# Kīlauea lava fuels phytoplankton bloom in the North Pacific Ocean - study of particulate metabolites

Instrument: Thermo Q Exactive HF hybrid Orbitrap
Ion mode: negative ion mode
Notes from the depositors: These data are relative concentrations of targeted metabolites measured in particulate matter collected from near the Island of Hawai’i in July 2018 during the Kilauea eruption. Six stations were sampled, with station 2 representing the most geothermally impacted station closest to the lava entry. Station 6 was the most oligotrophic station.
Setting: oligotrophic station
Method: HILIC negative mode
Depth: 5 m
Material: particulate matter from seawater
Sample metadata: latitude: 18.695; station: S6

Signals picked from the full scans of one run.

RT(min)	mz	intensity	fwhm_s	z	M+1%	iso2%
9.98	186.8822	4.5e5	50	-	-	-
10.01	210.9314	5.4e5	58	-	-	-
10.04	208.9344	1.4e6	55	-	-	-
10.04	286.9123	8.9e5	45	-	-	-
10.06	232.9246	1.2e6	49	-	-	-
10.06	288.9093	4.3e5	46	-	-	-
10.07	133.8860	3.2e6	8	-	-	-
10.10	78.9177	7.3e5	12	-	-	-
10.16	155.0011	6.5e5	13	-	-	-
10.25	244.0827	3.1e6	10	1	12	2
10.25	338.0060	4.5e5	8	1	21	70
10.27	61.9871	1.1e6	7	-	-	-
10.27	106.0400	4.6e5	5	-	-	-
10.29	246.0573	1.1e6	24	1	8	40
10.30	78.9177	5.8e5	30	-	-	-
10.32	111.9257	4.8e5	69	-	-	-
10.32	196.0645	4.7e5	27	-	-	-
10.36	110.9250	3.9e6	68	-	-	-
10.36	136.8798	5.4e5	30	-	-	-
10.38	126.9026	6.0e5	68	-	-	-
10.44	133.8860	4.3e6	21	-	-	-
10.44	112.9221	2.9e6	68	1	12	25
10.44	96.9687	1.8e6	49	-	-	-
10.44	98.9657	7.6e5	77	-	-	-
10.55	94.9239	4.2e5	34	-	-	-
10.58	92.9269	6.4e5	56	-	-	-
10.59	135.8831	5.4e5	42	-	-	-
10.67	94.9239	4.3e5	16	-	-	-
10.82	167.0204	3.8e6	8	1	6	-
10.82	72.9419	1.4e6	13	-	-	-
10.87	70.9449	2.3e6	16	-	-	-
10.87	142.9719	1.1e6	15	-	-	-
10.87	195.9757	7.3e5	14	-	-	-
10.87	197.9727	3.8e5	14	-	-	-
10.89	72.9419	1.7e6	10	-	-	-
10.89	140.9749	1.1e6	15	-	-	-
10.89	232.9247	1.0e6	6	-	-	-
10.89	208.9343	1.0e6	7	-	-	-
10.89	286.9123	7.5e5	8	-	-	-
10.89	89.9685	6.7e5	15	-	-	-
10.90	138.9201	5.1e5	8	-	-	-
10.90	140.9172	3.7e5	9	-	-	-
10.92	128.8912	2.3e8	16	1	13	109
10.92	87.9715	1.1e6	14	-	-	-
10.93	132.8853	1.0e8	16	1	9	18
10.95	146.8658	7.2e6	16	-	-	-
10.95	148.8629	2.3e6	17	-	-	-
10.95	136.8798	1.2e6	16	-	-	-
10.96	144.8688	7.4e6	17	-	-	-
10.96	256.7673	4.9e5	7	-	-	-
10.98	193.9787	5.4e5	16	-	-	-
11.04	224.8119	1.3e7	10	1	23	79
11.04	222.8148	6.9e6	10	1	23	-
11.04	110.9250	5.3e6	6	1	13	86
11.04	228.8062	4.5e6	10	-	-	-
11.04	188.8793	1.3e6	4	-	-	-
11.04	230.8033	1.2e6	3	-	-	-
11.04	208.8427	1.1e6	3	-	-	-
11.04	114.9193	1.0e6	5	-	-	-
11.04	126.9026	1.0e6	4	-	-	-
11.04	186.8821	9.2e5	4	-	-	-
11.04	190.8766	6.4e5	4	-	-	-
11.04	174.8386	5.1e5	3	-	-	-
11.05	96.9687	3.2e6	47	-	-	-
11.05	132.8669	1.9e6	5	-	-	-
11.05	134.8937	1.4e6	5	-	-	-
11.05	98.9657	1.4e6	14	-	-	-
11.05	61.9871	1.3e6	9	-	-	-
11.05	168.9159	7.7e5	7	-	-	-
11.05	170.9131	7.1e5	8	-	-	-
11.05	136.8907	4.1e5	5	-	-	-
11.07	80.9157	3.9e6	65	-	-	-
11.07	78.9177	3.3e6	65	-	-	-
11.07	108.9364	5.8e5	48	-	-	-
11.08	92.9588	2.7e6	86	-	-	-
11.11	150.9496	9.0e5	81	-	-	-
11.13	61.9871	1.5e6	7	-	-	-
11.13	94.9559	1.1e6	69	-	-	-
11.13	120.9538	5.4e5	46	1	15	-
11.13	116.9275	3.9e5	198	-	-	-
11.14	132.8669	9.9e5	6	-	-	-
11.16	152.9469	5.2e5	80	-	-	-
11.17	124.0064	3.2e6	15	1	3	6
11.21	128.0315	7.3e5	10	-	-	-
11.21	106.0400	4.1e5	9	-	-	-
11.24	132.8669	9.5e5	9	-	-	-
11.27	98.9657	1.1e6	53	-	-	-
11.35	61.9871	3.1e6	11	-	-	-
11.47	248.9734	3.0e7	203	-	-	-
11.47	130.8883	7.3e6	4	1	10	36
11.47	128.8912	6.3e6	4	-	-	-
11.47	132.8669	3.4e6	4	-	-	-
11.47	134.8642	2.7e6	4	-	-	-
11.47	136.8622	9.8e5	4	-	-	-
11.47	85.9984	8.6e5	4	-	-	-
11.47	208.9344	3.8e5	4	-	-	-
11.50	61.9871	1.8e6	9	-	-	-
11.52	145.0610	1.3e6	9	1	7	-
11.52	249.9768	5.3e5	202	-	-	-
11.54	166.0537	5.2e5	197	-	-	-
11.57	267.0726	6.2e6	9	1	10	2
11.57	60.9830	3.9e5	7	-	-	-
11.58	94.9795	5.1e6	105	-	-	-
11.58	106.0400	5.0e5	6	-	-	-
11.63	391.1233	4.4e5	10	-	-	-
11.64	353.1499	3.1e6	10	-	-	-
11.64	389.1266	1.5e6	10	-	-	-
11.64	352.1464	4.0e5	8	-	-	-
11.66	219.0508	3.7e5	10	-	-	-
11.67	102.9876	5.9e5	41	-	-	-
11.67	60.9831	4.4e5	13	-	-	-
11.72	61.9871	1.7e6	6	-	-	-
11.72	106.0400	4.0e5	5	-	-	-
11.74	76.9689	1.0e6	82	-	-	-
11.74	76.9902	1.0e6	32	-	-	-
11.77	102.9876	6.5e5	8	-	-	-
11.80	165.0186	5.8e5	11	1	14	-
11.84	75.9934	8.6e5	52	-	-	-
11.87	61.9871	1.5e6	5	-	-	-
11.89	60.9830	4.4e5	21	-	-	-
11.90	106.0400	6.4e5	9	-	-	-
11.92	134.9810	6.3e5	61	-	-	-
11.93	61.9871	1.6e6	4	-	-	-
12.00	61.9871	1.5e6	8	-	-	-
12.09	165.0187	9.7e5	9	1	11	-
12.09	61.0006	4.4e5	28	-	-	-
12.09	121.0285	3.8e5	14	-	-	-
12.13	115.0026	1.1e6	10	1	6	-
12.15	351.0416	1.6e6	13	-	-	-
12.16	71.0126	5.0e5	10	-	-	-
12.19	76.9902	1.1e6	28	-	-	-
12.21	120.9538	3.6e5	75	-	-	-
12.24	60.9832	4.3e5	11	-	-	-
12.30	60.9828	4.7e5	6	-	-	-
12.33	61.9871	1.5e6	6	-	-	-
12.35	102.0549	4.9e5	7	-	-	-
12.36	146.0450	3.4e6	7	1	6	-
12.36	106.0400	1.1e6	5	-	-	-
12.36	186.0253	6.8e5	7	-	-	-
12.36	128.0343	6.2e5	6	-	-	-
12.36	107.0352	3.8e5	3	-	-	-
12.36	80.9640	3.6e5	64	-	-	-
12.38	317.0552	1.6e6	8	1	11	6
12.44	61.0007	5.4e5	38	-	-	-
12.47	353.1498	2.9e6	10	-	-	-
12.47	389.1266	8.0e5	9	-	-	-
12.48	352.1463	3.8e5	10	-	-	-
12.52	102.9876	7.1e5	43	-	-	-
12.53	76.9902	1.2e6	33	-	-	-
12.56	134.9810	6.9e5	31	-	-	-
12.59	106.0400	8.6e5	4	-	-	-
12.64	132.0293	1.0e6	6	-	-	-
12.64	60.9831	5.5e5	22	-	-	-
12.84	62.9961	3.4e6	108	-	-	-
12.85	132.8669	8.0e5	80	-	-	-
12.94	133.9842	8.0e5	174	-	-	-
12.94	106.0400	4.5e5	10	-	-	-
12.96	60.9831	5.1e5	8	-	-	-
12.99	78.9177	1.5e6	10	-	-	-
13.02	76.9902	1.3e6	29	-	-	-
13.03	134.9810	8.0e5	32	-	-	-
13.05	77.0534	6.8e5	7	-	-	-
13.05	60.9830	3.8e5	7	-	-	-
13.06	121.0434	6.5e6	7	1	5	-
13.06	117.0183	1.0e6	8	-	-	-
13.11	160.9785	3.6e5	155	-	-	-
13.17	132.9834	2.8e6	173	-	-	-
13.17	78.9177	1.3e6	4	-	-	-
13.19	61.9871	1.5e6	39	-	-	-
13.22	78.9177	1.3e6	17	-	-	-
13.22	171.0154	6.2e5	7	-	-	-
13.32	190.9745	6.8e5	171	-	-	-
13.35	80.9157	1.4e6	33	-	-	-
13.35	60.9830	4.8e5	14	-	-	-
13.37	76.9902	1.3e6	8	-	-	-
13.41	106.0400	6.5e5	7	-	-	-
13.46	92.9588	1.1e6	26	-	-	-
13.52	78.9177	1.0e6	34	-	-	-
13.52	123.9011	9.5e5	156	-	-	-
13.52	98.9657	4.3e5	5	-	-	-
13.55	60.9830	5.4e5	9	-	-	-
13.57	348.8700	6.3e5	194	-	-	-
13.57	61.1146	3.6e5	15	-	-	-
13.58	74.9926	8.5e6	198	-	-	-
13.67	165.0186	4.8e5	9	-	-	-
13.67	125.8991	4.5e5	125	-	-	-
13.70	60.9831	4.9e5	9	-	-	-
13.77	114.9352	3.7e5	17	-	-	-
13.80	133.0133	7.0e5	9	-	-	-
13.84	61.9871	1.4e6	42	-	-	-
13.86	106.0400	7.8e5	4	-	-	-
13.89	60.9830	6.3e5	16	-	-	-
13.92	346.8723	8.0e5	197	-	-	-
13.95	123.9011	1.0e6	43	-	-	-
13.95	102.9876	8.2e5	108	-	-	-
13.95	134.9810	7.8e5	32	-	-	-
13.98	148.9610	8.5e5	156	-	-	-
13.98	61.1146	3.7e5	17	-	-	-
14.04	75.9934	1.2e6	148	-	-	-
14.04	114.9352	3.7e5	24	-	-	-
14.09	60.9826	4.6e5	5	-	-	-
14.12	106.0400	6.2e5	5	-	-	-
14.13	61.1146	3.9e5	12	-	-	-
14.13	60.8694	3.7e5	5	-	-	-
14.15	60.9829	5.8e5	17	-	-	-
14.24	206.9522	3.7e5	115	-	-	-
14.24	339.9045	3.6e5	63	-	-	-
14.27	135.9442	3.9e5	116	-	-	-
14.31	90.9702	2.8e6	199	-	-	-
14.34	76.9902	1.2e6	6	-	-	-
14.37	171.9906	3.1e6	5	-	-	-
14.40	60.8695	4.1e5	35	-	-	-
14.42	96.7136	2.1e6	4	-	-	-
14.43	176.9163	5.4e6	28	-	-	-
14.43	140.9765	2.2e6	6	-	-	-
14.43	533.7698	2.0e6	22	-	-	-
14.43	548.7469	1.7e6	24	-	-	-
14.43	107.9438	1.4e6	12	-	-	-
14.43	95.9832	1.3e6	5	-	-	-
14.43	100.9589	8.7e5	21	-	-	-
14.43	527.8264	5.2e5	21	-	-	-
14.43	334.8353	5.2e5	28	-	-	-
14.45	96.9589	2.4e9	28	1	0	5
14.45	194.9270	3.4e8	28	1	0	2
14.45	314.8648	9.1e7	28	1	14	25
14.45	79.9562	2.2e7	23	-	-	-
14.45	330.8423	1.3e7	28	-	-	-
14.45	195.9265	5.1e6	29	-	-	-
14.45	97.2050	2.7e6	13	-	-	-
14.45	81.9519	1.3e6	22	-	-	-
14.45	100.9541	6.0e5	23	-	-	-
14.45	194.2285	4.5e5	9	-	-	-
14.46	318.8571	2.3e6	22	-	-	-
14.46	332.8378	1.9e6	24	-	-	-
14.46	216.9090	1.5e6	37	-	-	-
14.46	227.7471	5.7e5	18	-	-	-
14.46	560.8768	5.1e5	8	-	-	-
14.48	97.9583	1.9e7	28	-	-	-
14.48	96.9411	2.9e6	8	-	-	-
14.48	534.7661	2.8e6	24	-	-	-
14.48	198.9186	7.6e5	25	-	-	-
14.48	198.9270	7.5e5	17	-	-	-
14.48	625.7943	6.3e5	17	-	-	-
14.48	331.8415	4.7e5	8	-	-	-
14.48	254.8946	4.1e5	12	-	-	-
14.48	197.9222	3.9e5	8	-	-	-
14.49	196.9229	3.0e7	28	-	-	-
14.49	412.8321	3.0e6	20	-	-	-
14.49	292.8952	1.8e6	16	-	-	-
14.49	96.8885	9.1e5	19	-	-	-
14.49	414.8287	8.3e5	13	-	-	-
14.49	111.9462	7.8e5	7	-	-	-
14.49	97.0471	5.6e5	16	-	-	-
14.49	178.9122	5.0e5	27	-	-	-
14.51	97.0292	9.1e5	20	-	-	-
14.51	536.7635	6.6e5	12	-	-	-
14.51	550.7436	6.3e5	22	-	-	-
14.51	96.7185	5.4e5	16	-	-	-
14.52	532.7691	5.3e6	28	-	-	-
14.52	174.9368	1.9e6	61	-	-	-
14.52	535.7668	7.6e5	22	-	-	-
14.52	428.8097	7.5e5	19	-	-	-
14.54	510.7996	9.6e5	16	-	-	-
14.54	95.9510	8.0e5	20	-	-	-
14.54	97.9650	4.8e5	20	-	-	-
14.54	114.9352	4.6e5	54	-	-	-
14.57	413.8329	6.4e5	13	-	-	-
14.57	227.7434	6.0e5	35	-	-	-
14.58	332.8475	4.2e5	12	-	-	-
14.63	96.9941	4.2e5	5	-	-	-
14.66	97.0085	5.3e5	5	-	-	-
14.67	60.9829	5.4e5	26	-	-	-
14.70	255.2332	4.9e5	109	-	-	-
14.70	331.8420	4.1e5	9	-	-	-
14.72	434.8010	1.4e6	42	-	-	-
14.72	61.0006	6.3e5	47	-	-	-
14.73	218.8938	1.9e6	48	-	-	-
14.78	97.0472	6.0e5	16	-	-	-
14.82	436.7984	8.7e5	39	-	-	-
14.82	60.9829	4.6e5	9	-	-	-
14.84	236.8836	7.0e5	49	-	-	-
14.85	252.8737	7.4e5	46	-	-	-
14.85	96.9083	6.6e5	31	-	-	-
14.85	97.0088	5.8e5	12	-	-	-
14.87	254.8708	4.6e5	35	-	-	-
14.90	435.8018	5.7e5	41	-	-	-
14.90	61.1147	4.9e5	39	-	-	-
14.90	60.8695	4.5e5	7	-	-	-
14.91	338.8313	4.8e5	32	-	-	-
14.93	325.8495	4.2e5	19	-	-	-
14.94	216.8967	1.0e7	47	1	16	-
14.94	232.8744	1.8e6	48	-	-	-
14.94	106.0398	7.2e5	9	-	-	-
14.94	61.9960	6.2e5	429	-	-	-
14.96	336.8342	1.1e6	33	-	-	-
14.97	138.9369	1.5e6	39	-	-	-
14.99	262.9026	8.9e5	34	-	-	-
14.99	60.9831	6.7e5	31	-	-	-
14.99	125.8991	5.4e5	62	-	-	-
14.99	339.9046	4.0e5	80	-	-	-
15.00	137.9399	1.6e6	44	-	-	-
15.02	152.9168	2.2e6	46	-	-	-
15.02	352.8118	4.2e5	24	-	-	-
15.08	136.9391	1.2e7	59	-	-	-
15.08	164.9343	1.2e6	29	1	16	19
15.08	60.0080	1.2e6	465	-	-	-
15.08	154.9053	1.2e6	49	1	20	47
15.08	123.9011	9.4e5	54	-	-	-
15.10	60.9919	3.9e8	618	-	-	-
15.10	118.9410	4.2e5	34	-	-	-
15.10	272.8549	3.8e5	32	-	-	-
15.11	256.8771	8.0e5	29	1	30	42
15.14	61.0006	6.5e5	25	-	-	-
15.17	62.9961	4.0e6	140	-	-	-
15.17	346.8722	5.4e5	48	-	-	-
15.17	249.9768	4.3e5	206	-	-	-
15.19	348.8699	4.0e5	44	-	-	-
15.22	75.9934	8.2e5	17	-	-	-
15.22	210.9080	4.2e5	39	-	-	-
15.25	132.9834	1.3e6	10	-	-	-
15.26	106.0399	6.8e5	9	-	-	-
15.32	97.9583	7.7e5	9	-	-	-
15.34	61.1146	4.5e5	9	-	-	-
15.34	60.8695	3.8e5	9	-	-	-
15.42	96.9686	5.8e5	105	-	-	-
15.43	114.9352	3.6e5	14	-	-	-
15.45	60.8695	4.2e5	11	-	-	-
15.48	92.9588	5.7e5	150	-	-	-
15.48	97.9583	4.8e5	21	-	-	-
15.49	61.9871	1.3e6	242	-	-	-
15.49	106.0400	5.1e5	6	-	-	-
15.49	133.9842	5.1e5	43	-	-	-
15.55	76.9902	1.2e6	39	-	-	-
15.65	94.9795	1.9e6	56	-	-	-
15.66	61.1144	3.6e5	7	-	-	-
15.68	61.0017	4.5e5	6	-	-	-
15.71	60.9830	5.6e5	32	-	-	-
15.72	106.0400	9.7e5	4	-	-	-
15.77	194.9306	6.5e5	59	-	-	-
15.77	138.9370	4.4e5	34	-	-	-
15.86	240.8708	4.1e5	24	-	-	-
15.89	61.1145	3.8e5	12	-	-	-
16.02	107.0352	3.9e5	8	-	-	-
16.13	76.9902	1.2e6	29	-	-	-
16.20	106.0400	8.2e5	6	-	-	-
16.23	61.1146	3.8e5	11	-	-	-
16.23	60.8695	3.6e5	12	-	-	-
16.28	60.9831	5.5e5	10	-	-	-
16.34	106.0400	8.2e5	5	-	-	-
16.34	107.0352	3.9e5	16	-	-	-
16.39	114.9352	3.9e5	79	-	-	-
16.40	61.1146	4.1e5	10	-	-	-
16.43	60.9827	4.9e5	8	-	-	-
16.50	134.9809	7.2e5	79	-	-	-
16.53	61.0012	5.3e5	13	-	-	-
16.57	60.8695	4.0e5	5	-	-	-
16.59	116.9275	4.2e6	60	-	-	-
16.59	106.0400	7.3e5	7	-	-	-
16.59	194.9055	5.5e5	62	-	-	-
16.65	117.9276	4.9e5	57	-	-	-
16.65	61.1146	4.2e5	13	-	-	-
16.65	60.8695	3.9e5	6	-	-	-
16.77	134.9809	7.0e5	20	-	-	-
16.79	106.0399	4.5e5	6	-	-	-
16.80	61.0006	6.2e5	57	-	-	-
16.86	94.9795	1.9e6	54	-	-	-
16.95	123.9011	8.4e5	118	-	-	-
16.95	60.9831	5.8e5	27	-	-	-
16.97	337.9066	1.0e6	75	-	-	-
16.97	348.8701	3.7e5	32	-	-	-
17.05	346.8722	4.7e5	31	-	-	-
17.06	62.9961	3.9e6	6	-	-	-
17.11	76.9902	1.3e6	80	-	-	-
17.14	134.9809	7.3e5	48	-	-	-
17.24	125.8991	3.6e5	13	-	-	-
17.27	138.9368	3.7e5	4	-	-	-
17.29	114.9352	3.7e5	64	-	-	-
17.34	106.0400	6.9e5	3	-	-	-
17.34	60.9831	5.5e5	11	-	-	-
17.34	60.8695	4.1e5	15	-	-	-
17.35	62.9961	4.1e6	16	-	-	-
17.35	102.9876	9.4e5	143	-	-	-
17.40	99.9247	4.8e5	17	-	-	-
17.41	134.8937	4.5e5	11	-	-	-
17.41	114.9330	4.2e5	13	-	-	-
17.43	116.9275	8.3e6	14	-	-	-
17.43	117.9276	8.9e5	14	1	10	-
17.43	194.9055	8.4e5	16	-	-	-
17.46	60.9829	6.4e5	5	-	-	-
17.47	61.1146	3.9e5	6	-	-	-
17.49	94.9795	1.6e6	5	-	-	-
17.58	60.9830	5.8e5	11	-	-	-
17.61	61.1146	3.9e5	10	-	-	-
17.61	60.8701	3.9e5	4	-	-	-
17.63	94.9795	1.6e6	53	-	-	-
17.66	96.9590	6.4e7	4	-	-	-
17.66	136.9391	4.7e6	4	-	-	-
17.66	98.9548	2.8e6	4	-	-	-
17.66	152.9168	8.5e5	4	-	-	-
17.66	138.9370	5.3e5	5	-	-	-
